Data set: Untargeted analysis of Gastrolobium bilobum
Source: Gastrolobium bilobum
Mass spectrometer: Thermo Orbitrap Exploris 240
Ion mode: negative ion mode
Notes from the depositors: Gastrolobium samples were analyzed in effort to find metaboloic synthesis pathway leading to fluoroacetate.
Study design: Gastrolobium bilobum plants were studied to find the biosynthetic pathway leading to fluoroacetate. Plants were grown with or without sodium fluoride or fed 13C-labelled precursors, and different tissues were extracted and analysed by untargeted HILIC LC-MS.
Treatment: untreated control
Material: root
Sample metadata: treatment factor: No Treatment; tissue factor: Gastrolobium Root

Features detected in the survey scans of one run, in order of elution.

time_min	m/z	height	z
1.25	98.9068	4.2e4	-
1.25	199.8868	1.5e5	-
1.25	376.8123	8.4e4	-
1.25	486.7660	5.3e4	-
1.26	197.8898	4.2e5	-
1.26	120.0316	1.8e5	-
1.26	102.9488	1.5e5	-
1.26	68.9958	1.2e5	-
1.26	318.7373	5.3e4	-
1.26	482.7891	5.1e4	-
1.26	188.9492	1.0e5	-
1.26	161.8845	6.7e4	-
1.26	194.9243	6.2e4	-
1.26	326.9033	5.1e4	-
1.26	225.8974	4.3e4	-
1.26	275.8797	5.0e4	-
1.27	235.9261	3.5e5	-
1.27	126.8810	6.2e4	-
1.27	189.0768	5.9e4	-
1.27	178.9204	5.5e4	-
1.27	335.8619	5.6e4	-
1.27	142.9987	4.2e4	-
1.27	188.9331	1.4e5	-
1.27	335.8910	8.2e4	-
1.27	388.8414	7.6e4	-
1.27	336.8587	2.3e5	-
1.27	136.9098	7.4e4	-
1.27	334.8635	6.0e4	-
1.27	281.0515	5.2e4	-
1.27	80.0016	5.1e4	-
1.28	391.9922	5.9e4	-
1.28	331.9325	5.8e4	-
1.28	162.8934	5.6e4	-
1.28	172.8678	1.6e5	-
1.28	171.9469	7.1e4	-
1.28	281.1063	6.3e4	-
1.28	271.9212	5.6e4	-
1.28	345.9868	9.2e4	-
1.28	308.1254	7.0e4	-
1.28	144.9433	5.6e4	-
1.28	392.0618	4.9e4	-
1.28	336.0937	3.1e5	1
1.28	273.0204	4.3e4	-
1.29	159.8868	8.0e4	-
1.29	162.9869	4.8e4	-
1.29	335.0732	4.3e4	-
1.29	410.0517	5.2e5	1
1.29	145.9417	5.8e4	-
1.29	187.8887	5.1e4	-
1.29	190.8883	6.9e4	-
1.29	386.9900	8.7e4	-
1.30	284.9316	6.0e4	-
1.30	257.0280	5.3e4	-
1.30	227.0557	8.1e4	-
1.30	119.0236	7.6e4	-
1.30	216.9441	4.0e5	-
1.30	208.9123	1.1e5	-
1.30	269.9109	9.5e4	-
1.30	288.9652	7.2e4	-
1.30	189.0041	6.2e4	-
1.30	232.7637	5.0e4	-
1.31	73.0295	1.4e5	-
1.31	201.9969	8.3e4	-
1.31	218.9444	4.2e4	-
1.31	206.9153	3.1e5	-
1.31	257.9473	1.1e5	-
1.31	231.0121	1.0e5	-
1.31	185.0067	5.4e4	-
1.31	214.9486	4.2e4	-
1.31	257.8192	3.2e5	-
1.31	216.9154	7.6e4	-
1.31	227.0529	6.4e4	-
1.31	143.9520	4.3e4	-
1.31	259.8162	1.1e5	-
1.31	286.9999	1.0e5	-
1.31	214.9177	1.0e5	-
1.31	297.8691	9.0e4	-
1.31	241.8843	8.5e4	-
1.31	195.8108	6.6e4	-
1.31	357.8803	6.2e4	-
1.31	363.1560	5.8e4	-
1.31	279.8576	5.6e4	-
1.31	281.1062	4.3e4	-
1.32	295.0307	3.1e5	-
1.32	301.0153	2.6e5	-
1.32	261.8925	1.6e5	-
1.32	244.8890	1.0e5	-
1.32	142.0663	9.8e4	-
1.32	274.9496	8.0e4	-
1.32	391.0599	7.9e4	-
1.32	243.8813	5.3e4	-
1.32	249.9422	5.0e4	-
1.32	346.9785	4.5e4	-
1.32	203.9369	4.3e4	-
1.32	316.7392	1.5e5	-
1.32	263.8893	1.2e5	-
1.32	243.9316	1.1e5	-
1.32	197.8080	6.9e4	-
1.32	310.0502	5.8e4	-
1.32	301.8630	5.2e4	-
1.32	199.8051	4.3e4	-
1.32	255.8222	3.8e5	-
1.32	192.8996	2.7e5	-
1.32	242.8921	1.7e5	-
1.32	362.8747	1.2e5	-
1.32	227.8686	1.1e5	-
1.32	299.8662	1.1e5	-
1.32	255.8953	8.3e4	-
1.32	229.8656	7.0e4	-
1.32	282.9149	6.2e4	-
1.32	334.8637	5.0e4	-
1.32	162.8934	4.5e4	-
1.33	177.0629	1.1e5	-
1.33	228.8764	1.0e5	-
1.33	230.8734	8.2e4	-
1.33	219.9185	7.3e4	-
1.33	317.8303	6.3e4	-
1.33	296.9306	5.2e4	-
1.33	242.0154	4.9e4	-
1.33	194.8967	1.0e5	-
1.33	192.8406	5.0e4	-
1.33	224.0047	4.8e4	-
1.33	185.9262	1.4e5	-
1.33	187.9813	6.4e4	-
1.34	93.0206	1.6e5	-
1.34	143.8652	1.4e5	-
1.34	82.0285	4.8e4	-
1.34	359.8776	4.6e4	-
1.34	270.9159	5.6e4	-
1.34	151.0262	5.5e4	-
1.34	199.8500	5.3e4	-
1.34	202.9285	2.4e5	-
1.34	366.8572	1.1e5	-
1.34	311.0561	5.3e4	-
1.34	210.8673	5.2e4	-
1.34	348.8588	1.2e5	-
1.34	158.9389	4.8e4	-
1.34	161.8847	4.3e4	-
1.35	68.0142	4.9e4	-
1.35	190.8586	9.9e4	-
1.35	187.8553	4.9e4	-
1.35	363.9731	4.6e4	-
1.35	227.0576	8.0e4	-
1.35	238.8583	7.6e4	-
1.35	79.0176	5.1e4	-
1.35	197.8522	9.4e4	-
1.35	215.8804	6.0e4	-
1.35	219.8456	5.8e4	-
1.35	188.8877	5.3e4	-
1.36	248.0800	3.5e5	2
1.36	497.1672	1.1e5	-
1.36	342.8363	4.3e4	-
1.36	91.0094	1.5e5	-
1.36	349.8671	1.2e5	-
1.36	226.9093	4.9e4	-
1.36	225.8973	4.7e4	-
1.36	274.8902	4.5e4	-
1.36	89.0244	5.2e5	-
1.36	224.9087	1.9e5	-
1.36	542.1151	1.7e5	1
1.36	188.8946	4.3e4	-
1.37	239.9007	1.3e5	-
1.37	268.9198	5.3e4	-
1.37	271.0047	9.2e4	-
1.37	184.9928	5.0e4	-
1.37	188.9495	4.3e4	-
1.37	182.9990	4.2e4	-
1.37	153.9000	1.2e5	-
1.37	212.8813	1.2e5	-
1.37	441.1980	9.7e4	-
1.37	222.9103	8.2e4	-
1.37	279.0358	7.8e4	-
1.37	266.9195	6.9e4	-
1.37	241.0721	5.6e4	-
1.37	187.8886	4.8e4	-
1.37	458.1881	6.9e4	-
1.37	180.8129	4.3e4	-
1.38	157.0367	5.0e5	-
1.38	176.8174	5.8e4	-
1.38	237.0253	4.9e4	-
1.38	185.9473	4.4e4	-
1.38	220.0323	2.1e5	-
1.38	271.0297	4.6e4	-
1.38	193.0134	4.3e4	-
1.38	197.8898	4.6e5	-
1.38	243.8993	9.2e4	-
1.38	249.9293	6.5e4	-
1.38	145.9417	5.5e4	-
1.38	186.9339	5.5e4	-
1.38	334.8637	5.3e4	-
1.38	162.8935	4.7e4	-
1.38	262.9761	4.4e4	-
1.38	229.8742	5.0e4	-
1.39	364.8723	7.0e4	-
1.39	213.8834	5.4e4	-
1.39	210.8842	4.8e4	-
1.39	79.0176	4.5e4	-
1.39	340.8370	1.6e5	-
1.40	248.0800	2.5e5	2
1.40	199.8868	1.5e5	-
1.40	497.1673	7.0e4	-
1.40	512.1052	4.8e4	-
1.40	178.8152	9.0e4	-
1.40	265.8772	6.9e4	-
1.40	473.1454	5.0e4	-
1.40	326.9034	6.9e4	-
1.40	182.9781	6.4e4	-
1.40	384.8460	5.8e4	-
1.40	240.8554	5.3e4	-
1.40	138.9069	4.5e4	-
1.41	241.0723	6.3e4	-
1.41	161.8758	5.7e4	-
1.41	478.1568	1.3e5	1
1.41	376.8124	1.2e5	-
1.41	227.0540	6.3e4	-
1.41	274.8901	4.2e4	-
1.41	146.9660	3.6e5	-
1.41	386.8413	3.4e5	1
1.41	461.1665	1.6e5	-
1.41	549.2018	6.3e4	-
1.41	137.9867	6.1e4	-
1.41	338.8594	7.3e4	-
1.41	201.0535	6.4e4	-
1.41	451.1375	5.6e4	-
1.41	281.9501	4.7e4	-
1.41	187.8553	4.4e4	-
1.42	227.0609	5.7e4	-
1.42	271.9212	5.7e4	-
1.42	513.2109	1.8e5	1
1.42	59.0138	8.0e4	-
1.42	591.2261	7.6e4	-
1.42	249.9423	4.6e4	-
1.42	311.0562	4.7e5	1
1.42	540.2297	4.5e5	1
1.43	98.9068	9.1e4	-
1.43	486.7657	5.5e4	-
1.43	338.8412	5.1e4	-
1.43	449.1090	1.3e5	-
1.44	297.1531	4.4e4	-
1.44	273.8914	4.2e4	-
1.44	98.9719	4.2e4	-
1.44	197.9632	7.7e4	-
1.44	378.8100	6.4e4	-
1.44	234.7614	6.0e4	-
1.44	330.8071	5.9e4	-
1.44	482.7892	7.4e4	-
1.44	227.0540	6.0e4	-
1.44	472.8337	4.8e4	-
1.44	223.7983	5.3e4	-
1.44	79.0176	4.8e4	-
1.44	439.1821	4.8e4	-
1.45	404.8463	5.8e4	-
1.45	240.0361	5.4e4	-
1.45	342.8775	4.6e4	-
1.45	623.1614	1.8e5	1
1.45	129.9758	5.1e4	-
1.45	686.1576	4.9e4	-
1.45	200.0232	4.2e4	-
1.45	184.9928	5.1e4	-
1.45	213.0167	4.6e4	-
1.45	87.0087	1.5e5	-
1.45	297.0769	1.2e5	-
1.45	517.1349	5.0e4	-
1.46	337.8433	9.1e4	-
1.46	267.8480	5.1e4	-
1.46	80.0016	4.7e4	-
1.46	561.1243	1.0e5	-
1.46	372.1146	9.0e4	-
1.46	659.0347	6.2e4	-
1.46	162.8934	5.8e4	-
1.46	627.0969	4.9e4	-
1.46	238.8699	4.6e4	-
1.46	68.9957	2.0e5	-
1.46	516.1231	1.5e5	-
1.46	239.0665	1.5e5	-
1.46	595.0862	1.2e5	-
1.46	249.0953	8.2e4	-
1.46	203.9368	5.0e4	-
1.46	341.8353	2.4e5	-
1.46	622.1047	2.1e5	1
1.46	266.0855	1.6e5	-
1.46	559.1092	1.3e5	1
1.46	171.0663	1.0e5	-
1.46	210.8840	6.8e4	-
1.46	187.8886	4.5e4	-
1.47	221.9028	5.6e4	-
1.47	360.2391	5.5e4	-
1.47	362.0730	5.4e4	-
1.47	241.0636	4.8e4	-
1.47	255.8222	2.4e5	-
1.47	257.8191	2.0e5	-
1.47	239.0772	1.2e5	-
1.47	66.0098	1.2e5	-
1.47	259.8161	7.6e4	-
1.47	140.9861	5.6e4	-
1.47	63.9926	5.6e4	-
1.47	578.1151	3.1e5	1
1.47	551.0962	1.2e5	-
1.47	248.9218	9.7e4	-
1.47	315.8335	7.4e4	-
1.47	615.0443	6.3e4	-
1.47	169.8342	5.0e4	-
1.47	318.7375	4.5e4	-
1.48	317.8303	5.4e4	-
1.48	182.9990	5.3e4	-
1.48	164.8315	4.8e4	-
1.48	223.0611	1.9e5	-
1.48	297.0768	1.2e5	-
1.48	165.0225	1.0e5	-
1.48	143.9520	5.5e4	-
1.48	355.0095	5.3e4	-
1.48	271.9212	4.8e4	-
1.48	359.8775	4.3e4	-
1.48	190.8425	1.1e5	-
1.48	231.9163	6.8e4	-
1.48	597.0839	5.3e4	-
1.48	157.9313	4.8e4	-
1.48	281.9500	4.8e4	-
1.49	515.1195	5.5e5	-
1.49	249.0617	1.4e5	-
1.49	559.1093	1.4e5	-
1.49	388.0921	1.2e5	-
1.49	595.0862	1.2e5	-
1.49	126.9050	1.0e5	-
1.49	313.0620	1.0e5	-
1.49	204.0870	9.0e4	-
1.49	100.9051	4.3e4	-
1.49	371.1019	4.3e4	-
1.49	251.0204	1.0e5	-
1.49	77.0044	9.4e4	-
1.49	236.8304	7.6e4	-
1.49	188.8876	6.1e4	-
1.49	262.9760	5.5e4	-
1.49	342.8364	5.4e4	-
1.49	450.1618	1.1e5	-
1.49	315.0357	6.9e4	-
1.49	227.0597	7.7e4	-
1.50	387.1662	2.8e5	1
1.50	182.9781	5.3e4	-
1.50	267.9527	4.4e4	-
1.50	175.9812	1.3e5	-
1.50	517.1356	1.1e5	-
1.50	124.9840	9.1e4	-
1.50	235.0295	8.2e4	-
1.50	421.1362	8.0e4	-
1.50	583.1070	7.2e4	-
1.50	212.0564	7.0e4	-
1.50	184.0324	6.6e4	-
1.50	279.0573	6.6e4	-
1.50	363.9731	5.3e4	-
1.50	173.0455	5.2e4	-
1.50	226.9785	4.4e4	-
1.50	91.0073	3.6e5	-
1.50	175.0612	6.2e4	-
1.50	438.1258	6.1e4	-
1.50	182.9927	1.1e5	-
1.50	485.1088	1.0e5	-
1.50	411.1077	7.7e4	-
1.50	224.9087	5.9e4	-
1.50	235.0823	4.4e4	-
1.51	94.9807	8.5e4	-
1.51	79.0176	5.8e4	-
1.51	338.8593	6.0e4	-
1.51	138.9068	5.4e4	-
1.51	184.9928	4.6e4	-
1.52	168.9811	6.9e4	-
1.52	168.8755	5.0e4	-
1.52	486.7656	4.7e4	-
1.52	182.9988	6.0e4	-
1.52	307.8560	6.3e4	-
1.52	378.8099	5.6e4	-
1.52	182.9781	5.9e4	-
1.52	186.8976	5.3e4	-
1.53	316.8745	4.7e4	-
1.53	199.0379	1.1e5	-
1.53	284.0624	1.1e5	-
1.53	230.9982	7.9e4	-
1.53	178.9040	5.1e4	-
1.53	209.0666	6.3e4	-
1.53	384.8460	5.6e4	-
1.53	472.8335	4.9e4	-
1.53	80.0016	4.2e4	-
1.53	172.8678	3.6e5	-
1.53	68.9957	1.7e5	-
1.53	202.0511	6.7e4	-
1.53	221.0666	5.0e4	-
1.53	238.8700	4.2e4	-
1.53	136.9098	1.2e5	-
1.53	388.8413	7.4e4	-
1.54	227.0543	9.0e4	-
1.54	194.9243	6.2e4	-
1.54	257.0435	1.2e5	-
1.54	159.8693	5.1e4	-
1.54	259.0404	4.4e4	-
1.54	175.9813	5.5e4	-
1.55	75.0087	1.5e5	-
1.55	248.8871	8.4e4	-
1.55	331.9325	5.8e4	-
1.55	267.0873	5.8e4	-
1.55	348.8592	4.9e4	-
